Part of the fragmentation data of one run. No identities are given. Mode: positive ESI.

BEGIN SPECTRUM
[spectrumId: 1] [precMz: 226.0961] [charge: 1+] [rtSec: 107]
m/e	Abund
69.992	99
84.040	165
86.022	97
112.122	88
115.156	89
128.153	356
141.077	411
142.065	60
151.058	79
152.009	69
153.117	91
154.075	179
155.066	542
170.185	52
178.152	45
179.091	211
180.049	676
181.059	452
183.103	154
184.078	97
196.018	134
197.163	560
198.098	999
199.012	156
207.065	143
208.079	590
209.066	833
210.110	62
END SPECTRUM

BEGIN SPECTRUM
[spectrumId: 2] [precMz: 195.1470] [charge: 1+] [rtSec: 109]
m/e	Abund
69.995	120
97.078	113
98.064	156
125.105	257
126.059	17
149.116	21
150.092	12
152.968	10
166.155	551
167.128	999
168.104	110
176.140	22
177.089	28
END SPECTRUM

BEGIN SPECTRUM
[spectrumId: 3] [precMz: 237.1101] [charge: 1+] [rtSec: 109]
m/e	Abund
112.089	48
140.107	24
166.132	34
194.104	999
195.151	141
209.170	158
210.244	20
218.104	20
220.122	63
END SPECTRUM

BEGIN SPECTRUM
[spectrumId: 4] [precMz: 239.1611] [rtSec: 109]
m/e	Abund
70.975	17
95.904	17
137.969	272
139.946	51
150.927	38
154.069	20
155.076	30
164.071	38
166.065	52
167.027	48
168.181	485
169.009	52
178.096	87
193.009	48
194.153	239
195.107	933
196.077	999
197.070	385
209.033	38
210.163	41
211.172	473
211.976	18
221.114	107
222.112	220
END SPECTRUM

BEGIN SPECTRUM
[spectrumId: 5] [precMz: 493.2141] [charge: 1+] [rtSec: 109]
m/e	Abund
211.213	80
212.120	71
226.091	70
228.054	43
255.088	118
268.148	162
283.038	108
293.073	48
297.075	47
311.228	118
325.182	260
339.008	63
351.181	71
368.117	57
378.133	112
380.143	92
396.103	678
397.125	154
406.069	204
422.233	432
423.208	136
436.208	50
447.208	91
449.260	64
465.251	748
466.212	293
475.213	999
476.213	303
END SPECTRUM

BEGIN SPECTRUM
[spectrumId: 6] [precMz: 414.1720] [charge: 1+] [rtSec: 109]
m/e	Abund
141.138	56
143.129	20
169.057	142
171.075	33
183.085	12
208.170	13
226.140	10
243.114	28
244.114	862
244.995	118
268.143	54
269.120	12
286.069	32
300.261	36
301.108	141
302.108	32
311.165	161
339.104	999
340.072	162
368.158	16
369.357	10
396.229	90
397.071	39
END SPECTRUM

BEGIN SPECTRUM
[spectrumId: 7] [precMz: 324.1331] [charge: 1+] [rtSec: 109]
m/e	Abund
150.095	99
167.146	53
196.043	49
208.139	272
209.179	106
210.137	201
220.144	133
225.153	59
236.062	502
237.044	90
247.170	79
254.146	999
255.066	225
265.071	75
276.111	400
277.126	197
279.070	102
280.085	62
281.144	52
289.134	74
293.119	276
294.023	111
295.199	141
296.122	71
297.058	81
305.169	196
306.140	453
307.159	231
END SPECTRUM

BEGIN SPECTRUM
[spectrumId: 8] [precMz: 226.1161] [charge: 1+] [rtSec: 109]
m/e	Abund
70.025	101
130.116	11
141.082	509
142.040	42
155.039	110
169.094	999
170.033	56
183.089	21
184.054	15
198.112	185
199.149	56
209.094	30
END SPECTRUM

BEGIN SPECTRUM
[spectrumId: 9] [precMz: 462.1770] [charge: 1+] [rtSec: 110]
m/e	Abund
211.027	126
299.044	59
318.152	226
347.222	61
371.323	60
387.166	119
388.228	58
395.143	330
396.168	357
397.137	144
401.143	91
406.191	66
407.107	94
408.135	58
413.213	64
414.293	93
415.288	77
416.105	76
425.225	418
426.174	337
427.091	147
433.134	124
438.454	68
443.162	642
444.153	999
445.115	508
445.968	89
453.522	105
END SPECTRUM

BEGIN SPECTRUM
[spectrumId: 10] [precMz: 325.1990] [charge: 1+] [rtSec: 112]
m/e	Abund
93.999	26
96.053	825
97.091	92
98.119	18
112.985	21
116.130	304
125.119	124
141.169	157
153.139	33
165.078	61
173.122	89
182.170	66
193.065	159
210.176	538
211.088	85
213.252	14
228.119	122
229.269	16
230.059	17
238.136	25
254.105	17
256.161	685
257.089	104
264.100	23
282.172	22
307.135	60
308.180	999
309.005	180
END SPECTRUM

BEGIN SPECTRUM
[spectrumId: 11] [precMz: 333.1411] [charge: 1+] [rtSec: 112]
m/e	Abund
189.108	108
219.091	16
220.040	11
267.116	487
268.099	39
274.134	16
285.123	13
288.096	15
297.192	72
298.150	16
305.159	17
306.114	18
314.381	12
315.168	999
316.151	165
317.142	15
END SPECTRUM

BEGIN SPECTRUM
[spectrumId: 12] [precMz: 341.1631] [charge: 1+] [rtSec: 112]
m/e	Abund
148.094	32
150.072	84
160.054	30
166.093	60
167.132	98
178.070	41
196.045	327
196.985	33
198.149	27
213.144	53
215.160	69
219.117	29
225.116	44
244.106	124
247.123	146
267.263	69
277.146	40
293.149	999
294.098	97
295.180	221
296.109	29
297.175	37
305.107	94
306.035	28
313.156	41
322.143	30
323.116	578
324.059	108
END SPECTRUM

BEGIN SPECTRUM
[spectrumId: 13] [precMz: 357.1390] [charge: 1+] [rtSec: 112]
m/e	Abund
192.162	35
209.219	40
210.031	55
211.090	63
213.029	57
226.100	37
243.128	92
266.937	111
268.063	89
274.134	35
283.110	43
291.121	48
293.054	43
299.049	50
300.213	68
303.099	39
309.080	263
309.989	76
311.115	50
311.986	60
314.070	61
320.994	117
328.106	51
329.238	94
330.077	62
339.144	999
340.057	352
340.994	53
END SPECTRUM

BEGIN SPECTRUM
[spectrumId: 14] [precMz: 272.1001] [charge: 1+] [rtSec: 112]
m/e	Abund
128.097	381
140.080	204
163.123	78
175.223	59
180.130	88
181.123	307
182.178	187
189.002	74
191.043	65
208.049	88
210.118	93
211.065	77
212.055	175
217.098	234
218.090	93
224.099	295
225.064	158
226.180	233
228.078	237
235.177	210
236.085	140
242.146	85
243.024	80
244.091	235
245.055	71
253.130	405
254.091	999
255.083	195
END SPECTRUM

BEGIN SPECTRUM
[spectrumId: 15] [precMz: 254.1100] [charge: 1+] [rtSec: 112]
m/e	Abund
97.037	311
127.056	214
138.142	174
140.094	200
148.075	283
152.087	139
162.022	170
163.082	86
164.147	421
165.904	133
175.027	176
180.179	693
187.995	95
189.077	127
190.073	190
193.081	118
193.981	99
206.039	235
207.108	226
208.073	175
210.171	140
217.136	479
218.093	271
224.097	133
225.929	88
235.110	663
236.091	999
236.936	177
END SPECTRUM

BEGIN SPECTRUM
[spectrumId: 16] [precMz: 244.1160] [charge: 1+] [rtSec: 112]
m/e	Abund
100.106	317
112.073	181
136.016	37
139.999	70
141.955	35
153.057	26
155.046	20
159.876	35
173.044	77
174.047	54
181.002	24
184.136	56
185.121	21
187.102	20
188.913	28
196.048	544
198.106	26
200.130	69
208.128	999
209.019	163
213.949	50
215.882	26
216.996	72
226.050	582
226.993	165
228.013	43
228.841	29
232.056	26
END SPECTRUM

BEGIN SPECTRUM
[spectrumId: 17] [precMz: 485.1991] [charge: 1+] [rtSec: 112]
m/e	Abund
297.092	14
304.068	12
313.113	31
341.130	76
353.053	11
370.063	15
411.113	11
418.216	41
419.166	106
424.268	14
425.136	14
431.191	37
440.189	12
448.160	34
449.109	92
450.131	14
456.117	13
458.198	11
466.143	117
467.200	999
468.115	114
476.055	14
END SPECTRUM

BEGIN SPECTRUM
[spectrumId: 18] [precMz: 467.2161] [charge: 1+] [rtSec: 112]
m/e	Abund
231.027	16
251.156	19
259.046	159
260.188	21
277.135	46
278.084	16
279.056	30
295.174	45
324.167	17
334.153	35
351.232	18
352.186	134
353.158	33
368.236	17
403.072	20
404.044	18
418.077	36
419.237	731
420.173	256
421.019	43
424.244	18
430.154	19
431.186	351
432.265	67
440.169	18
448.364	95
449.189	999
450.203	309
END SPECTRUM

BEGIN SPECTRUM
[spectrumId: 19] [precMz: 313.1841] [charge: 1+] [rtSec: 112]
m/e	Abund
156.997	10
185.106	12
200.093	89
211.155	26
241.058	11
242.111	202
243.159	18
249.064	11
268.324	55
269.122	22
270.129	51
285.161	999
285.952	110
295.121	45
END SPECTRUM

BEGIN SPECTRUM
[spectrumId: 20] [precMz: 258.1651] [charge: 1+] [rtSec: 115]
m/e	Abund
81.032	20
86.094	58
97.066	228
112.091	56
138.121	13
140.066	18
142.019	14
143.069	189
144.127	14
154.002	36
156.106	30
164.129	147
166.019	15
168.137	18
182.129	124
184.096	68
194.173	38
202.105	50
203.034	13
210.141	928
211.124	47
212.133	999
213.150	44
214.139	12
228.152	17
230.134	68
231.139	39
240.124	39
END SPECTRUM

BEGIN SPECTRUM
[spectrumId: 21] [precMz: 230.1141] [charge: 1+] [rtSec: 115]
m/e	Abund
86.097	618
88.061	78
97.057	70
98.119	999
99.040	131
100.079	120
110.121	211
113.037	70
115.111	55
122.121	66
124.064	76
126.022	63
127.123	90
128.103	251
140.171	90
152.143	247
153.040	94
156.024	56
158.106	91
166.099	60
170.051	377
174.030	65
183.049	75
194.146	278
200.141	54
202.149	74
212.102	893
213.121	59
END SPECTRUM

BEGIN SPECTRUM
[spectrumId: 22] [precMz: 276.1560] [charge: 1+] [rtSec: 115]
m/e	Abund
86.096	42
88.058	14
132.102	139
144.107	49
210.106	15
220.111	12
230.190	364
231.173	24
248.162	357
249.199	11
257.302	11
258.116	999
259.079	86
END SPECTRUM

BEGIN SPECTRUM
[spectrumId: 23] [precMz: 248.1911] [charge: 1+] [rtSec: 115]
m/e	Abund
86.109	22
127.132	14
150.120	131
178.083	12
202.072	24
205.155	14
230.181	999
231.186	105
END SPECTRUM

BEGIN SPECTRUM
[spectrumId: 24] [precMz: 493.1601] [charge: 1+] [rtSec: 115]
m/e	Abund
221.992	121
250.088	438
283.046	145
286.118	107
295.028	97
302.987	69
321.264	86
331.030	205
349.000	71
375.242	73
377.066	102
377.980	207
380.072	135
394.192	70
396.067	199
403.012	91
422.132	91
435.134	151
445.130	225
448.143	214
453.248	112
457.094	134
464.331	104
465.505	240
466.231	89
474.194	328
475.127	999
476.102	418
END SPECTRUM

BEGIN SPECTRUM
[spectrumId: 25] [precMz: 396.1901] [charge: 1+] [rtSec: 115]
m/e	Abund
132.018	31
148.078	26
169.042	24
171.060	61
180.798	30
198.123	65
212.147	29
215.002	32
226.076	148
228.189	34
255.124	70
268.058	43
283.143	108
299.064	129
311.049	117
324.293	31
325.136	110
339.192	42
350.163	241
351.058	412
352.151	132
353.049	56
366.341	48
368.211	661
369.137	120
377.281	43
378.165	999
379.222	190
END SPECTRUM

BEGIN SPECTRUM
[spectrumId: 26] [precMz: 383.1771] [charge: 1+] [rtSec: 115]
m/e	Abund
116.056	26
142.016	37
167.138	12
170.957	120
173.072	166
174.194	11
211.052	29
212.184	21
213.158	20
214.146	12
268.136	117
269.067	29
286.125	999
286.929	88
296.090	90
334.055	16
334.842	16
346.110	16
364.263	11
365.155	66
END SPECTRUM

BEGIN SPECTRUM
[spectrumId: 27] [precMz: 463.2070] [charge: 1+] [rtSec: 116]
m/e	Abund
193.154	10
210.111	29
220.039	23
226.076	106
228.089	10
238.035	86
307.004	27
319.066	12
335.107	10
366.240	23
367.122	12
378.112	124
390.287	27
406.176	999
407.180	395
408.132	60
418.026	25
419.268	27
434.215	15
435.205	816
436.297	137
445.114	23
446.187	16
END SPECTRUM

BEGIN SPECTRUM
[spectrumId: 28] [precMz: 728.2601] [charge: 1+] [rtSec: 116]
m/e	Abund
217.025	30
286.199	31
414.110	65
444.251	31
487.171	48
548.325	46
549.435	29
559.087	84
560.345	53
561.123	45
584.223	72
613.951	48
633.242	35
636.039	50
656.632	32
662.321	347
663.246	207
665.150	47
674.298	237
681.154	39
685.340	43
692.305	999
693.341	460
694.348	31
698.038	29
710.202	431
711.231	214
720.337	85
END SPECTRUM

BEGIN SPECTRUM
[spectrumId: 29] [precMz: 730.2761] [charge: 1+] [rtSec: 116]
m/e	Abund
223.255	63
415.067	68
416.107	70
445.102	90
463.320	76
548.934	69
578.203	86
601.200	75
618.385	71
635.413	109
649.736	78
652.122	59
663.234	131
664.248	146
667.158	61
672.621	72
678.197	70
685.448	86
686.326	82
693.204	999
694.172	642
695.283	321
702.417	185
703.323	80
711.222	228
712.237	459
713.262	432
720.919	69
END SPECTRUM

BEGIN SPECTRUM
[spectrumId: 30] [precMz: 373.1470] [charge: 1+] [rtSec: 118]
m/e	Abund
228.090	13
229.236	129
230.141	14
241.110	16
306.132	48
307.102	23
308.108	16
336.141	23
337.156	49
338.087	16
344.031	10
354.284	63
355.150	999
356.133	137
END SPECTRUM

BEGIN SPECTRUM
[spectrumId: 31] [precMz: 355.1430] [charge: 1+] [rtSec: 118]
m/e	Abund
150.093	42
160.116	28
166.040	18
176.037	18
178.064	17
181.194	83
188.059	16
193.055	25
196.080	103
210.116	166
211.083	33
227.053	33
229.074	38
239.227	30
258.122	89
261.156	94
281.109	18
291.116	33
307.166	999
308.074	115
309.157	150
310.188	33
311.107	31
319.140	64
327.110	18
336.099	37
337.204	447
338.188	78
END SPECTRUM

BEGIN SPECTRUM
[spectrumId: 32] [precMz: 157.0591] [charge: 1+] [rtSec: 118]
m/e	Abund
59.962	16
70.073	999
82.047	11
86.064	982
86.927	17
94.064	77
110.094	13
111.071	48
112.101	21
114.022	45
128.133	21
129.057	62
130.065	12
138.013	13
139.053	101
140.047	24
END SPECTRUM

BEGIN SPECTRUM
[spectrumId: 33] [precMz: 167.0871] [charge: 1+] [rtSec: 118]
m/e	Abund
67.996	82
70.036	140
82.989	20
84.110	16
94.046	16
96.091	16
101.938	21
107.132	58
109.042	14
109.970	22
111.062	111
111.892	13
119.064	76
120.088	18
121.071	122
122.082	90
123.063	93
123.996	52
125.065	110
126.019	43
131.098	39
137.042	34
138.096	387
139.122	999
140.068	72
148.024	80
149.105	642
150.004	119
END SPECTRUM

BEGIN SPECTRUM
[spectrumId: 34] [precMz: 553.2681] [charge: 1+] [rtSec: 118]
m/e	Abund
180.949	22
189.020	199
211.208	83
228.948	32
239.964	48
268.175	151
284.983	24
286.166	596
287.088	43
343.176	272
344.134	49
365.134	109
382.147	96
383.102	102
384.836	31
422.094	50
438.180	54
450.207	38
456.185	999
457.146	234
466.190	381
467.084	69
478.151	33
479.099	22
518.139	39
526.430	31
534.222	69
535.157	98
END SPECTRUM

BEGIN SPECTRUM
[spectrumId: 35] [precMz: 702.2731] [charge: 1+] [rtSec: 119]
m/e	Abund
286.712	96
418.125	999
428.181	87
449.986	78
478.201	212
511.353	68
514.239	96
533.089	71
538.215	65
545.172	92
547.010	88
569.599	72
575.302	95
629.204	77
636.219	300
636.946	113
648.217	192
665.277	166
666.254	583
667.102	231
668.972	73
675.124	138
677.295	77
683.243	277
684.291	368
685.163	313
692.525	113
693.352	106
END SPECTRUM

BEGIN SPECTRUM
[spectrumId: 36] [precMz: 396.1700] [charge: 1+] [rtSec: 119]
m/e	Abund
211.187	245
238.209	133
251.074	131
252.036	115
253.125	110
283.114	70
305.242	71
306.110	250
322.182	572
323.138	155
335.219	76
336.113	195
347.094	136
348.059	340
349.032	146
350.287	129
351.055	91
353.094	72
359.191	216
360.166	234
361.225	100
366.146	115
367.083	107
368.164	297
369.192	289
377.183	522
378.198	999
379.146	574
END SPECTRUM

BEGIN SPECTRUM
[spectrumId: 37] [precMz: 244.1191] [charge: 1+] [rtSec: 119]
m/e	Abund
69.991	23
83.993	85
85.982	11
96.963	18
130.095	14
131.928	13
141.108	149
145.039	60
146.079	38
147.066	58
155.071	770
169.076	999
170.104	132
171.200	27
181.149	19
187.135	140
194.936	13
198.233	141
200.171	20
201.150	46
215.051	111
216.144	86
217.059	11
224.957	41
226.115	125
227.237	209
228.209	17
240.240	18
END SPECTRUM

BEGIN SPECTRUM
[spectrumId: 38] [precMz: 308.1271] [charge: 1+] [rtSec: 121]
m/e	Abund
97.058	146
136.088	109
143.002	55
144.059	142
156.153	43
165.031	145
166.047	66
184.051	146
193.069	40
194.068	44
202.118	133
214.095	313
215.035	44
218.204	49
226.136	46
232.105	130
242.013	67
242.972	45
248.994	38
260.064	999
260.949	253
262.080	524
263.114	166
264.103	66
279.092	87
280.089	73
290.142	222
291.051	90
END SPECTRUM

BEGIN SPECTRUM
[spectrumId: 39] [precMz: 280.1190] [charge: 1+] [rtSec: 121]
m/e	Abund
107.040	94
111.145	104
121.083	143
135.947	441
148.040	793
150.103	206
155.994	241
160.041	999
161.091	212
162.014	137
172.017	336
174.034	158
184.101	571
190.020	394
200.111	142
202.093	122
202.911	122
206.157	121
220.073	107
233.049	210
234.162	126
236.955	107
244.075	174
251.143	159
251.925	93
262.099	786
263.042	340
272.132	108
END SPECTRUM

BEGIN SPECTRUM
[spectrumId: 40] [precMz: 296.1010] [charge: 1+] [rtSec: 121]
m/e	Abund
136.031	828
137.029	53
143.045	828
144.020	48
148.052	42
152.070	152
162.156	42
167.052	53
178.021	244
218.073	39
220.068	89
234.058	83
237.137	38
248.077	707
249.035	195
250.086	113
250.923	82
252.164	43
253.175	38
260.149	88
265.066	48
266.000	74
267.006	111
268.139	147
269.155	73
277.061	116
278.136	999
279.086	155
END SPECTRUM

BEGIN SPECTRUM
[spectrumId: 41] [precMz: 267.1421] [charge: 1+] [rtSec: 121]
m/e	Abund
81.072	16
84.994	48
96.048	17
108.050	24
122.148	39
135.911	11
154.040	104
164.072	77
178.874	17
194.115	10
196.100	41
203.195	18
210.194	70
220.119	21
221.114	999
221.849	53
224.047	12
225.189	14
236.165	10
237.137	10
239.119	31
248.155	10
249.107	186
249.974	20
END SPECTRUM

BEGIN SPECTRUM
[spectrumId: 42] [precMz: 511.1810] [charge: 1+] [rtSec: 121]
m/e	Abund
152.008	28
155.097	68
211.105	52
226.030	155
244.092	339
245.159	40
268.076	188
269.061	60
280.843	32
283.142	38
286.074	73
301.166	224
311.210	122
339.121	218
365.363	32
375.403	35
396.157	73
408.090	100
412.947	43
414.114	999
415.119	376
424.190	90
436.227	205
454.214	36
466.086	29
492.278	64
493.166	89
494.156	33
END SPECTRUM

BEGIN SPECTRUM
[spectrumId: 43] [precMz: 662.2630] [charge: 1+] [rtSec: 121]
m/e	Abund
269.115	189
343.131	171
475.137	237
482.421	167
483.133	181
495.263	173
500.794	170
508.009	171
531.261	186
534.075	162
546.126	304
547.190	170
548.317	248
554.049	170
578.238	157
588.253	360
596.265	161
599.327	215
603.125	265
609.183	246
625.120	176
626.278	567
627.318	271
633.208	199
635.011	242
643.279	999
644.157	992
645.191	915
END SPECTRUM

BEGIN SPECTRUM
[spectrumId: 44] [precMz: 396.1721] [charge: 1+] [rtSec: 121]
m/e	Abund
169.087	32
186.195	25
187.939	21
192.972	18
211.149	21
212.861	14
214.125	13
227.996	12
254.104	16
255.259	33
268.305	112
270.172	15
276.264	28
281.102	41
299.098	105
311.160	79
312.068	34
338.920	30
351.279	76
368.084	322
377.078	32
378.186	999
379.161	144
END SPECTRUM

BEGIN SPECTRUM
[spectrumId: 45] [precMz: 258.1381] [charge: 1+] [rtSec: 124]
m/e	Abund
81.059	20
86.063	38
97.016	221
112.012	49
138.071	16
142.053	15
143.074	175
144.054	13
154.004	33
156.036	28
164.103	139
164.919	11
166.075	26
168.042	26
182.109	132
184.006	63
194.106	32
195.086	15
202.051	50
209.159	30
210.133	844
211.142	54
212.120	999
213.087	41
229.186	14
230.120	70
231.115	20
240.160	39
END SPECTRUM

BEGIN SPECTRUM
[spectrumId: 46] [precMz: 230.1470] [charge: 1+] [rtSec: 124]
m/e	Abund
71.051	45
83.996	45
86.057	516
88.070	131
96.050	50
97.039	45
98.062	962
99.063	102
110.094	134
113.088	95
122.090	63
124.138	47
127.020	82
128.092	200
140.130	86
146.032	43
152.066	278
152.983	73
158.129	68
170.084	443
174.172	67
183.080	128
184.112	51
194.160	175
201.047	41
202.136	47
212.127	999
213.114	107
END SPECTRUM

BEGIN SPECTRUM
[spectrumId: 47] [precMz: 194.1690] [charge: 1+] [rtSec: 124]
m/e	Abund
70.050	139
97.104	164
98.113	106
125.051	188
149.083	25
166.134	999
167.108	739
176.094	48
177.147	58
END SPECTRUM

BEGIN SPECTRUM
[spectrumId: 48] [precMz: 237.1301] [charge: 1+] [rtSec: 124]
m/e	Abund
112.138	78
124.982	11
140.038	52
166.043	44
167.033	13
174.062	10
176.099	19
178.041	16
188.135	32
190.084	35
191.148	14
192.141	16
193.164	13
194.141	999
195.084	215
195.914	19
200.039	14
208.131	32
209.142	322
210.086	49
218.053	52
219.050	34
220.106	62
221.136	11
END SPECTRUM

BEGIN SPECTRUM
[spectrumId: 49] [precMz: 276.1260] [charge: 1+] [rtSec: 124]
m/e	Abund
86.084	32
88.075	14
132.123	128
144.094	49
212.197	10
220.097	11
230.149	362
231.047	23
247.216	25
248.141	366
249.092	20
257.233	12
258.140	999
259.102	61
END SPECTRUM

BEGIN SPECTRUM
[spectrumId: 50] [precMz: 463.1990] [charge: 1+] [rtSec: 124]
m/e	Abund
182.020	11
200.054	17
210.061	27
211.241	12
220.137	30
226.113	42
226.968	11
238.083	97
239.082	33
307.105	24
366.027	27
367.168	11
378.239	107
379.178	17
405.173	15
406.167	999
407.151	397
408.161	33
417.203	24
418.186	34
419.259	32
434.322	19
435.285	527
436.198	102
436.987	20
444.063	18
445.137	40
END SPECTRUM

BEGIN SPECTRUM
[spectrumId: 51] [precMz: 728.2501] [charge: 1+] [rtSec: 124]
m/e	Abund
286.020	34
337.141	36
398.150	47
414.191	129
415.110	74
470.067	37
504.099	44
547.171	32
549.277	44
575.232	51
576.048	39
584.201	84
585.242	59
613.171	37
645.361	44
648.442	44
649.121	48
662.227	521
663.275	164
672.129	39
674.161	121
675.144	68
692.289	999
693.230	467
696.233	35
706.357	46
710.264	383
711.224	256
END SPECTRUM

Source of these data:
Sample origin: Trichophyton erinacei
MS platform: Orbitrap Fusion
Study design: Culture broth extracts of the dermatophyte Trichophyton erinacei type strain were profiled by LC-MS and molecular networking to detect beta-lactam antibiotics. A pure penicillin G standard was run for comparison.
Extract: HP-20 resin, acetone eluate
Strain: IMI 101051
Medium: Sabouraud dextrose broth
Material: culture broth extract
Title: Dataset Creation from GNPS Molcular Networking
